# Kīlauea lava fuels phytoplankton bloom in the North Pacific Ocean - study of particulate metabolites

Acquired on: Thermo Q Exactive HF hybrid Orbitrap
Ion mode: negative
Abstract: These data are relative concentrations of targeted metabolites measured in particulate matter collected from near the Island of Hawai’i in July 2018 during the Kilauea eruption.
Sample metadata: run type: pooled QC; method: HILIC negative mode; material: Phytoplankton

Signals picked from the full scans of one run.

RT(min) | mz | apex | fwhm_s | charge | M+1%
20.65 | 60.967 | 1.4e5 | 11 | - | -
20.65 | 263.912 | 7.1e4 | 13 | - | -
20.67 | 61.017 | 1.8e5 | 18 | - | -
20.67 | 112.985 | 6.1e4 | 7 | - | -
20.68 | 114.935 | 3.5e5 | 14 | - | -
20.68 | 199.170 | 6.9e4 | 12 | - | -
20.70 | 82.029 | 1.7e5 | 47 | - | -
20.70 | 81.045 | 1.4e5 | 8 | - | -
20.70 | 61.004 | 1.3e5 | 30 | - | -
20.70 | 134.960 | 8.5e4 | 27 | - | -
20.70 | 129.091 | 8.1e4 | 17 | - | -
20.71 | 190.918 | 8.9e4 | 17 | - | -
20.71 | 117.018 | 6.4e4 | 9 | - | -
20.73 | 227.691 | 1.1e5 | 28 | - | -
20.73 | 109.941 | 7.3e4 | 10 | - | -
20.76 | 65.013 | 3.2e5 | 5 | - | -
20.76 | 132.056 | 2.9e5 | 4 | - | -
20.76 | 136.051 | 2.0e5 | 6 | - | -
20.76 | 163.062 | 1.8e5 | 5 | - | -
20.76 | 208.950 | 1.1e5 | 53 | - | -
20.76 | 86.024 | 1.0e5 | 12 | - | -
20.76 | 123.055 | 9.8e4 | 6 | - | -
20.76 | 350.868 | 7.6e4 | 9 | - | -
20.79 | 363.871 | 1.2e5 | 7 | - | -
20.79 | 250.963 | 7.5e4 | 17 | - | -
20.81 | 228.070 | 1.0e5 | 76 | - | -
20.82 | 191.975 | 2.1e5 | 217 | - | -
20.82 | 270.066 | 9.9e4 | 31 | - | -
20.82 | 162.976 | 7.1e4 | 9 | - | -
20.84 | 61.027 | 2.2e5 | 42 | - | -
20.84 | 161.979 | 6.9e4 | 12 | - | -
20.84 | 96.976 | 5.6e4 | 10 | - | -
20.85 | 207.953 | 1.2e5 | 35 | - | -
20.87 | 157.123 | 2.4e5 | 50 | - | -
20.87 | 61.027 | 1.9e5 | 4 | - | -
20.90 | 101.023 | 1.1e5 | 57 | - | -
20.90 | 134.035 | 1.0e5 | 6 | - | -
20.90 | 163.062 | 8.4e4 | 6 | - | -
20.90 | 348.881 | 8.0e4 | 11 | - | -
20.90 | 283.630 | 8.0e4 | 40 | - | -
20.91 | 60.869 | 3.4e5 | 16 | - | -
20.93 | 214.080 | 2.8e5 | 23 | - | -
20.93 | 60.947 | 2.2e5 | 25 | - | -
20.93 | 264.943 | 1.2e5 | 65 | - | -
20.93 | 99.925 | 7.9e4 | 32 | - | -
20.93 | 86.024 | 7.2e4 | 6 | - | -
20.94 | 61.017 | 1.6e5 | 6 | - | -
20.96 | 312.897 | 1.1e5 | 15 | - | -
20.99 | 160.979 | 2.9e5 | 221 | - | -
21.01 | 60.979 | 1.3e5 | 14 | - | -
21.01 | 117.928 | 1.2e5 | 44 | - | -
21.01 | 61.004 | 1.2e5 | 16 | - | -
21.01 | 171.138 | 8.4e4 | 20 | - | -
21.01 | 560.876 | 7.7e4 | 7 | - | -
21.02 | 103.988 | 1.5e5 | 24 | - | -
21.05 | 150.959 | 1.5e5 | 126 | - | -
21.05 | 60.974 | 1.4e5 | 7 | - | -
21.05 | 129.091 | 9.0e4 | 27 | - | -
21.07 | 61.009 | 1.6e5 | 42 | - | -
21.07 | 249.971 | 1.1e5 | 40 | - | -
21.08 | 218.970 | 1.2e5 | 26 | - | -
21.11 | 214.081 | 2.5e5 | 34 | - | -
21.11 | 105.935 | 2.1e5 | 92 | - | -
21.11 | 105.045 | 1.3e5 | 13 | - | -
21.11 | 140.965 | 1.1e5 | 52 | - | -
21.13 | 76.997 | 6.6e4 | 4 | - | -
21.14 | 132.056 | 3.3e5 | 9 | - | -
21.14 | 120.056 | 2.6e5 | 16 | - | -
21.14 | 107.933 | 1.1e5 | 57 | - | -
21.19 | 162.976 | 9.6e4 | 23 | - | -
21.19 | 89.023 | 7.5e4 | 6 | - | -
21.21 | 60.979 | 1.6e5 | 19 | - | -
21.22 | 145.051 | 2.8e5 | 8 | - | -
21.22 | 148.051 | 2.3e5 | 11 | - | -
21.22 | 134.035 | 1.6e5 | 11 | - | -
21.22 | 118.040 | 1.2e5 | 5 | - | -
21.22 | 60.974 | 1.0e5 | 10 | - | -
21.22 | 87.008 | 1.0e5 | 39 | - | -
21.22 | 263.912 | 9.7e4 | 17 | - | -
21.24 | 60.947 | 1.4e5 | 19 | - | -
21.27 | 174.941 | 1.2e5 | 24 | - | -
21.27 | 200.912 | 8.1e4 | 18 | - | -
21.27 | 134.960 | 8.1e4 | 26 | - | -
21.27 | 98.966 | 7.9e4 | 24 | - | -
21.27 | 283.630 | 7.0e4 | 17 | - | -
21.30 | 60.869 | 3.3e5 | 5 | - | -
21.30 | 104.985 | 1.5e5 | 97 | - | -
21.30 | 190.918 | 7.2e4 | 15 | - | -
21.31 | 207.953 | 1.0e5 | 17 | - | -
21.31 | 171.138 | 7.9e4 | 26 | - | -
21.33 | 61.002 | 3.1e5 | 9 | - | -
21.33 | 186.933 | 1.6e5 | 20 | - | -
21.33 | 82.029 | 1.4e5 | 8 | - | -
21.33 | 136.948 | 1.4e5 | 21 | - | -
21.34 | 121.051 | 1.5e5 | 11 | - | -
21.34 | 135.982 | 7.3e4 | 18 | - | -
21.36 | 227.695 | 1.5e5 | 18 | - | -
21.36 | 96.976 | 9.3e4 | 18 | - | -
21.42 | 227.692 | 1.4e5 | 34 | - | -
21.44 | 222.930 | 1.1e5 | 99 | - | -
21.44 | 138.940 | 8.8e4 | 10 | - | -
21.45 | 130.983 | 1.4e5 | 15 | - | -
21.45 | 250.923 | 6.4e4 | 7 | - | -
21.47 | 109.941 | 3.4e5 | 26 | - | -
21.47 | 224.878 | 2.0e5 | 19 | - | -
21.47 | 111.936 | 1.5e5 | 12 | - | -
21.47 | 101.060 | 1.3e5 | 29 | - | -
21.47 | 218.970 | 9.0e4 | 5 | - | -
21.47 | 226.875 | 8.2e4 | 24 | - | -
21.47 | 237.124 | 7.3e4 | 15 | - | -
21.48 | 118.965 | 2.0e5 | 46 | - | -
21.50 | 184.937 | 3.2e5 | 20 | - | -
21.50 | 129.091 | 8.5e4 | 7 | - | -
21.50 | 161.979 | 7.2e4 | 9 | - | -
21.53 | 165.041 | 3.5e5 | 6 | - | -
21.53 | 121.028 | 3.3e5 | 4 | - | -
21.53 | 85.028 | 2.2e5 | 4 | - | -
21.53 | 73.028 | 1.9e5 | 6 | - | -
21.53 | 89.023 | 1.4e5 | 13 | - | -
